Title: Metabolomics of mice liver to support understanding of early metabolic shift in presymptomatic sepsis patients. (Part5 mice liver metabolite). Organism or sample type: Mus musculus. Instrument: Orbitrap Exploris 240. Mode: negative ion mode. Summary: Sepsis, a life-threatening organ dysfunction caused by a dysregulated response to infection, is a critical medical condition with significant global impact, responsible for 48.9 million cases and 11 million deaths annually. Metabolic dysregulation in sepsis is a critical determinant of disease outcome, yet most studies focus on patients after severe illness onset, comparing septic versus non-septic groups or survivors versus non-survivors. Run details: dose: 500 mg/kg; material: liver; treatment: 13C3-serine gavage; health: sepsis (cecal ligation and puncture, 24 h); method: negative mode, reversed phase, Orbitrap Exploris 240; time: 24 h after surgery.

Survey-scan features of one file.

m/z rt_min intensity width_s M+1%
437.967 4.61 5.9e4 3 -
455.972 4.61 5.5e4 3 -
201.071 4.61 3.9e4 4 -
219.081 4.62 2.3e5 3 -
136.863 4.62 1.4e5 45 -
231.099 4.62 1.1e5 2 -
110.976 4.62 4.5e4 3 -
103.040 4.63 2.2e5 4 -
227.905 4.64 4.1e4 5 -
276.102 4.65 7.3e4 3 -
511.793 4.66 1.0e5 25 23
319.067 4.66 6.1e4 3 -
336.168 4.66 5.8e4 3 -
440.038 4.66 5.4e4 3 -
212.882 4.66 4.2e4 15 -
403.068 4.67 1.4e5 2 -
393.040 4.67 1.0e5 2 -
199.899 4.67 9.9e4 24 -
465.787 4.67 8.6e4 24 -
358.071 4.67 7.8e4 3 -
207.976 4.67 4.7e4 62 -
179.936 4.69 8.0e4 26 -
580.274 4.70 1.2e5 2 -
133.907 4.70 6.7e4 9 -
453.787 4.70 5.8e4 26 19
328.828 4.70 5.3e4 25 -
275.880 4.70 4.9e4 25 -
332.147 4.70 4.5e4 2 -
102.949 4.71 3.2e5 3 -
223.902 4.71 8.7e4 24 -
157.872 4.72 2.3e5 14 -
258.182 4.72 1.5e5 3 -
304.151 4.72 9.3e4 3 -
231.871 4.72 9.1e4 26 -
257.914 4.72 8.8e4 25 -
182.897 4.72 8.3e4 25 -
159.869 4.72 5.6e4 11 -
178.880 4.72 5.1e4 8 -
316.801 4.72 4.4e4 11 -
170.871 4.73 2.1e5 25 -
193.877 4.73 6.9e4 24 -
201.088 4.73 6.1e4 3 -
126.881 4.74 2.5e5 25 -
136.910 4.74 2.2e5 24 -
128.878 4.74 1.6e5 24 -
187.861 4.74 1.6e5 24 -
172.868 4.74 1.4e5 24 -
249.091 4.74 1.4e5 3 -
189.858 4.74 1.0e5 24 -
238.858 4.74 9.6e4 14 -
138.907 4.74 7.5e4 25 -
153.900 4.74 7.3e4 14 -
102.949 4.75 3.2e5 5 -
356.000 4.75 2.9e5 3 -
376.057 4.75 2.3e5 3 -
292.167 4.75 2.1e5 3 14
366.029 4.75 2.1e5 3 -
357.997 4.75 1.6e5 3 -
187.109 4.75 1.3e5 3 -
331.060 4.75 1.0e5 3 -
248.887 4.75 8.3e4 24 -
149.887 4.75 7.8e4 15 -
316.152 4.75 4.6e4 3 -
302.135 4.78 5.8e4 3 -
301.131 4.79 1.6e5 3 -
231.099 4.79 6.7e4 3 -
274.141 4.79 4.3e4 3 -
461.909 4.80 1.5e5 3 -
436.969 4.80 1.1e5 2 -
463.906 4.80 7.2e4 2 -
471.938 4.80 6.5e4 2 -
286.189 4.82 1.7e5 4 -
309.109 4.85 1.3e5 3 -
91.912 4.85 6.5e4 24 -
141.912 4.85 4.9e4 24 -
161.850 4.86 1.8e5 13 -
219.863 4.86 1.3e5 23 -
187.873 4.86 1.0e5 23 -
303.913 4.86 7.3e4 24 -
189.870 4.86 6.8e4 23 -
265.851 4.86 6.7e4 25 -
277.086 4.86 6.7e4 4 -
265.890 4.86 5.9e4 13 -
242.887 4.86 5.0e4 13 -
384.098 4.86 4.3e4 3 -
219.845 4.87 2.7e5 24 -
209.834 4.87 1.4e5 13 -
197.808 4.87 1.3e5 13 -
195.811 4.87 1.2e5 13 -
238.875 4.87 1.2e5 13 -
257.819 4.87 1.1e5 23 -
213.873 4.87 9.4e4 13 -
248.904 4.87 8.2e4 23 -
228.846 4.87 7.6e4 13 -
199.805 4.87 6.5e4 11 -
230.843 4.87 6.3e4 13 -
345.178 4.87 4.9e4 4 -
285.853 4.87 4.3e4 12 -
163.847 4.88 2.1e5 11 -
221.842 4.88 1.7e5 24 -
255.822 4.88 1.0e5 20 -
148.879 4.88 9.4e4 13 -
173.926 4.88 7.6e4 18 -
201.889 4.88 6.3e4 13 -
165.844 4.88 6.1e4 11 -
275.918 4.88 5.3e4 24 -
267.848 4.88 4.6e4 25 -
129.867 4.90 1.2e5 13 -
293.885 4.90 1.0e5 18 -
133.907 4.90 8.2e4 12 -
123.878 4.90 7.5e4 23 -
283.856 4.90 7.1e4 11 -
376.066 4.90 7.1e4 4 -
143.884 4.90 5.6e4 13 -
240.872 4.90 5.5e4 15 -
119.908 4.90 4.8e4 5 -
224.895 4.90 4.3e4 13 -
171.879 4.90 4.3e4 11 -
122.894 4.90 4.2e4 13 -
309.856 4.90 3.9e4 27 -
169.907 4.90 3.9e4 24 -
361.961 4.92 2.6e5 3 -
351.932 4.92 2.0e5 3 -
162.042 4.92 8.8e4 3 -
387.225 4.92 4.3e4 3 -
102.949 4.93 3.0e5 8 -
371.990 4.93 1.8e5 3 -
341.060 4.93 1.5e5 3 -
227.067 4.93 1.3e5 3 -
353.929 4.93 1.2e5 3 -
363.958 4.93 6.6e4 3 -
180.900 4.94 2.4e5 24 -
251.104 4.94 2.1e5 3 -
385.997 4.94 6.6e4 2 -
163.929 4.94 4.5e4 24 -
197.890 4.95 7.9e4 24 -
197.902 4.97 2.8e5 24 -
211.918 4.97 1.9e5 14 -
123.902 4.97 1.2e5 24 -
153.913 4.97 7.8e4 24 -
656.715 4.97 5.6e4 24 37
213.915 4.97 5.5e4 15 -
227.905 4.97 5.3e4 17 -
158.908 4.97 5.1e4 24 -
167.928 4.98 1.1e5 14 -
665.344 4.98 7.5e4 3 -
133.907 4.98 7.2e4 4 -
252.916 4.98 6.6e4 24 -
226.900 4.98 5.4e4 24 -
279.906 4.98 4.2e4 13 -
289.934 4.98 4.1e4 13 -
476.094 4.99 1.1e5 2 -
653.155 4.99 5.6e4 2 -
346.047 5.00 2.8e5 3 -
336.018 5.00 2.6e5 3 -
325.989 5.00 1.7e5 3 -
320.092 5.00 1.5e5 3 24
326.830 5.00 1.2e5 25 -
327.986 5.00 1.0e5 3 -
289.104 5.00 8.8e4 3 -
286.189 5.01 1.8e5 3 -
237.934 5.01 6.2e4 18 -
229.902 5.01 4.7e4 14 -
203.906 5.01 4.0e4 24 -
245.096 5.03 7.9e4 3 -
756.486 5.04 1.1e5 3 -
348.018 5.04 8.1e4 2 -
396.141 5.04 7.8e4 3 -
358.047 5.04 6.6e4 3 -
401.967 5.05 2.6e5 4 25
270.084 5.05 2.3e5 3 -
335.061 5.05 1.4e5 3 -
339.838 5.05 9.2e4 36 -
512.929 5.05 8.1e4 3 -
427.915 5.05 8.0e4 4 -
271.087 5.05 8.0e4 3 -
429.912 5.05 8.0e4 3 -
431.063 5.05 7.3e4 3 -
363.134 5.05 5.9e4 3 -
326.057 5.05 5.1e4 3 -
649.148 5.05 5.1e4 3 -
397.031 5.05 4.2e4 3 -
205.035 5.05 3.9e4 4 -
135.032 5.06 7.7e4 3 -
366.998 5.06 7.5e4 3 -
145.051 5.06 5.7e4 2 -
383.042 5.06 5.6e4 3 -
157.931 5.06 4.4e4 8 -
389.943 5.06 3.9e4 3 -
459.996 5.07 8.2e4 3 -
484.937 5.07 4.1e4 3 -
272.162 5.08 1.1e5 3 -
102.949 5.09 3.0e5 5 -
267.099 5.10 1.3e5 3 -
220.065 5.10 4.6e4 3 -
324.168 5.12 7.8e4 2 -
282.084 5.12 6.6e4 3 -
195.811 5.12 6.2e4 14 -
237.934 5.12 5.9e4 8 -
247.962 5.12 5.4e4 6 -
346.046 5.13 2.5e5 3 -
325.990 5.13 1.6e5 3 -
327.986 5.13 1.0e5 3 -
330.167 5.13 1.0e5 3 -
329.183 5.13 8.7e4 3 -
506.274 5.13 8.6e4 3 -
432.124 5.13 6.0e4 3 -
322.003 5.13 5.4e4 3 -
199.805 5.13 4.3e4 14 -
301.050 5.13 4.3e4 3 -
336.018 5.14 2.3e5 3 -
338.015 5.14 6.6e4 3 -
133.907 5.14 6.2e4 6 -
278.115 5.15 1.7e5 3 -
237.088 5.15 6.2e4 3 -
294.110 5.16 8.8e4 3 -
257.819 5.16 8.6e4 25 -
536.113 5.16 8.2e4 3 42
187.873 5.16 7.7e4 14 -
352.854 5.16 4.0e4 28 -
205.840 5.17 2.6e5 14 -
161.850 5.17 1.1e5 14 -
209.834 5.17 1.0e5 14 -
238.875 5.17 9.4e4 14 -
255.822 5.17 9.0e4 25 -
199.899 5.17 8.7e4 15 -
148.879 5.17 6.7e4 14 -
656.715 5.17 6.0e4 14 -
138.056 5.18 1.4e5 3 -
251.079 5.18 1.0e5 2 -
343.198 5.18 6.1e4 3 -
306.911 5.18 5.5e4 3 -
326.968 5.18 4.4e4 3 -
207.837 5.20 3.1e5 14 -
251.104 5.20 2.3e5 3 -
197.902 5.20 2.3e5 15 -
163.847 5.20 1.2e5 14 -
485.285 5.20 1.2e5 3 -
223.902 5.20 8.9e4 16 -
465.787 5.20 7.8e4 16 50
153.912 5.20 7.0e4 14 -
293.885 5.20 6.7e4 14 -
189.870 5.20 5.5e4 13 -
593.769 5.20 4.4e4 2 -
234.924 5.20 4.0e4 14 -
220.909 5.20 4.0e4 13 -
158.908 5.20 3.9e4 14 -
137.899 5.21 3.3e5 15 -
533.204 5.21 1.1e5 3 -
511.793 5.21 1.1e5 16 23
134.988 5.21 9.2e4 96 -
129.867 5.21 8.5e4 14 -
357.225 5.21 8.2e4 3 -
248.904 5.21 7.5e4 14 -
308.864 5.21 7.0e4 16 -
373.173 5.21 5.6e4 3 -
252.916 5.21 5.4e4 13 -
98.907 5.21 4.6e4 12 -
386.204 5.21 3.9e4 3 -
219.863 5.22 9.7e4 14 -
153.900 5.22 8.7e4 15 -
338.859 5.22 8.3e4 27 -
494.790 5.22 7.7e4 18 31
133.907 5.22 7.0e4 4 -
453.786 5.22 6.2e4 16 -
482.790 5.22 6.2e4 29 -
554.720 5.22 4.6e4 15 -
308.125 5.23 1.5e5 3 -
197.808 5.23 8.4e4 14 -
213.915 5.23 6.8e4 14 -
213.873 5.23 5.8e4 14 -
335.862 5.23 5.4e4 16 -
242.888 5.23 4.2e4 13 -
246.965 5.23 4.0e4 25 -
283.856 5.23 3.9e4 13 -
332.031 5.24 3.0e5 3 -
322.003 5.24 2.3e5 3 -
311.974 5.24 1.5e5 3 -
313.971 5.24 1.0e5 3 -
287.034 5.24 7.2e4 3 -
229.874 5.25 2.7e5 26 -
201.889 5.25 6.5e4 14 -
210.885 5.25 5.3e4 15 -
281.114 5.26 7.5e4 3 -
285.909 5.26 4.3e4 57 -
275.880 5.28 5.6e4 16 -
460.205 5.29 8.7e4 3 -
538.165 5.29 5.2e4 3 -
865.424 5.30 2.6e5 3 101
239.903 5.30 1.8e5 27 -
396.026 5.30 1.3e5 3 -
344.182 5.30 1.2e5 3 -
375.969 5.30 1.2e5 3 -
385.997 5.30 1.1e5 3 -
377.965 5.30 6.5e4 3 -
429.210 5.30 5.4e4 3 -
185.884 5.30 4.6e4 16 -
331.178 5.30 4.4e4 3 -
357.961 5.31 3.0e5 3 -
360.062 5.31 2.4e5 3 -
321.985 5.31 2.1e5 3 -
359.958 5.31 1.6e5 3 -
332.014 5.31 1.3e5 3 -
342.002 5.31 1.0e5 3 -
531.222 5.31 8.2e4 3 -
352.030 5.31 7.2e4 3 -
350.034 5.32 2.1e5 3 -
340.005 5.32 1.5e5 3 -
315.065 5.32 5.8e4 3 -
487.279 5.32 5.8e4 3 -
400.231 5.32 5.6e4 2 -
486.269 5.32 4.8e4 3 -
372.964 5.33 1.7e5 3 15
482.918 5.33 1.2e5 3 -
346.162 5.33 6.6e4 3 -
405.145 5.33 4.0e4 3 -
427.991 5.34 3.1e5 3 21
382.993 5.34 2.8e5 3 25
567.145 5.34 2.6e5 2 -
417.962 5.34 2.3e5 3 21
295.094 5.34 2.0e5 3 -
286.079 5.34 2.0e5 3 -
351.056 5.34 1.5e5 3 -
277.083 5.34 1.1e5 3 -
151.027 5.34 9.2e4 3 -
346.064 5.34 6.7e4 3 -
527.916 5.34 6.1e4 3 43
443.910 5.34 4.7e4 3 -
450.981 5.34 4.0e4 3 -
309.109 5.35 2.0e5 3 -
131.035 5.35 8.8e4 3 -
290.118 5.35 5.7e4 3 -
292.130 5.37 2.5e5 3 -
721.401 5.37 1.6e5 3 -
256.955 5.37 1.2e5 59 -
330.167 5.38 5.7e4 3 -
210.950 5.38 4.8e4 93 -
128.878 5.39 1.7e5 4 -
240.855 5.39 7.2e4 10 -
199.805 5.39 5.0e4 8 -
312.095 5.39 4.8e4 3 -
335.065 5.39 4.3e4 3 -
476.776 5.39 4.0e4 9 -
292.167 5.40 1.4e5 3 -
265.851 5.40 7.1e4 9 -
209.834 5.41 9.5e4 9 -
203.886 5.41 4.2e4 8 -
219.845 5.42 2.7e5 10 -
293.885 5.42 5.2e4 8 -
389.984 5.43 1.2e5 3 -
400.013 5.43 9.1e4 3 -
410.042 5.43 8.1e4 3 -
391.982 5.43 7.7e4 3 -
144.067 5.43 6.5e4 3 -
365.044 5.43 4.7e4 3 -
157.899 5.43 4.4e4 10 -
267.848 5.43 4.2e4 25 -
136.872 5.43 3.9e4 48 -
233.097 5.45 1.3e5 3 -
163.847 5.45 1.2e5 9 -
195.811 5.45 8.4e4 11 -
201.889 5.45 7.6e4 10 -
357.961 5.45 6.7e4 3 -
359.958 5.45 4.8e4 3 -
126.881 5.46 2.7e5 11 -
258.916 5.46 8.4e4 11 -
451.082 5.46 5.3e4 3 -
169.925 5.46 4.8e4 10 -
189.870 5.46 4.4e4 9 -
224.895 5.46 3.9e4 8 -
180.900 5.47 2.8e5 10 -
279.099 5.47 2.5e5 3 14
155.874 5.47 2.2e5 10 -
221.842 5.47 1.7e5 10 -
326.830 5.47 1.6e5 9 14
248.887 5.47 1.1e5 10 -
153.900 5.47 1.0e5 9 -
238.858 5.47 9.9e4 26 -
163.929 5.47 6.9e4 10 -
242.852 5.47 4.1e4 10 -
297.827 5.47 4.1e4 9 -
205.840 5.48 3.2e5 9 -
207.837 5.48 3.1e5 9 -
211.918 5.48 2.2e5 9 -
161.850 5.48 1.3e5 8 -
167.928 5.48 1.3e5 9 -
123.902 5.48 1.2e5 27 -
197.808 5.48 1.1e5 10 -
129.867 5.48 1.0e5 9 -
231.871 5.48 9.6e4 29 -
238.875 5.48 8.6e4 9 -
148.879 5.48 7.4e4 10 -
187.873 5.48 7.2e4 8 -
133.907 5.48 7.2e4 6 -
141.913 5.48 4.1e4 10 -
233.861 5.48 3.9e4 25 -
119.907 5.49 4.9e4 6 -
112.040 5.49 4.1e4 3 -
385.032 5.50 1.5e5 4 -
286.177 5.50 1.4e5 3 -
